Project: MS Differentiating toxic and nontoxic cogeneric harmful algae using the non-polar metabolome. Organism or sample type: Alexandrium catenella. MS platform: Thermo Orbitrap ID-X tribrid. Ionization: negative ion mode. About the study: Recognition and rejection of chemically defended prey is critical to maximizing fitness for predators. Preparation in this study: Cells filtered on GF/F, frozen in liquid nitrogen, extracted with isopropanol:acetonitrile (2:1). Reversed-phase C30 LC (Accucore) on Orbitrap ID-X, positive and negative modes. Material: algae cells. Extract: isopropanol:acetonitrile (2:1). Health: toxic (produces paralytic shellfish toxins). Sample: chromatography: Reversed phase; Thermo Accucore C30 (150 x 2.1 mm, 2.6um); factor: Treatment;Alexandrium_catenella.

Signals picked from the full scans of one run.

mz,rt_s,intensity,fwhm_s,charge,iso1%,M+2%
315.181,57,8.6e4,6,-,-,-
221.082,57,4.2e5,7,1,18,-
587.271,57,1.8e5,8,-,-,-
464.119,57,1.4e5,8,-,-,-
267.124,57,1.4e5,13,-,-,-
172.832,57,1.4e5,21,-,-,-
513.144,57,1.2e5,6,-,-,-
271.146,57,1.0e5,6,-,-,-
589.195,57,9.3e4,7,-,-,-
340.140,57,8.8e4,9,-,-,-
269.122,58,2.4e5,7,-,-,-
510.110,58,2.2e5,5,-,-,-
501.196,58,2.2e5,9,1,30,-
571.276,58,2.0e5,10,-,-,-
235.134,58,1.7e5,7,-,-,-
249.153,58,1.4e5,6,-,-,-
156.981,58,1.2e5,15,-,-,-
465.227,58,1.1e5,8,-,-,-
455.198,58,9.4e4,4,-,-,-
327.145,59,2.6e5,13,-,-,-
632.365,59,1.8e5,10,-,-,-
975.488,59,1.6e5,5,1,59,-
820.519,59,1.1e5,8,2,96,-
726.358,59,9.6e4,16,-,-,-
415.176,59,9.2e4,10,-,-,-
512.961,59,5.6e5,4,1,9,-
433.208,59,1.1e5,7,-,-,-
373.150,60,3.4e5,9,1,23,17
1550.032,60,1.4e5,5,1,70,63
535.232,60,1.3e5,3,-,-,-
547.187,60,9.9e4,8,-,-,-
315.137,60,9.6e4,7,-,-,-
282.135,60,2.2e5,7,-,-,-
301.145,60,1.0e5,7,-,-,-
193.087,60,9.2e4,16,-,-,-
418.974,61,3.7e5,6,1,9,-
173.926,61,2.1e5,33,-,-,-
659.322,61,1.4e5,19,-,-,-
1274.793,61,1.2e5,10,1,31,-
257.155,61,1.0e5,9,-,-,-
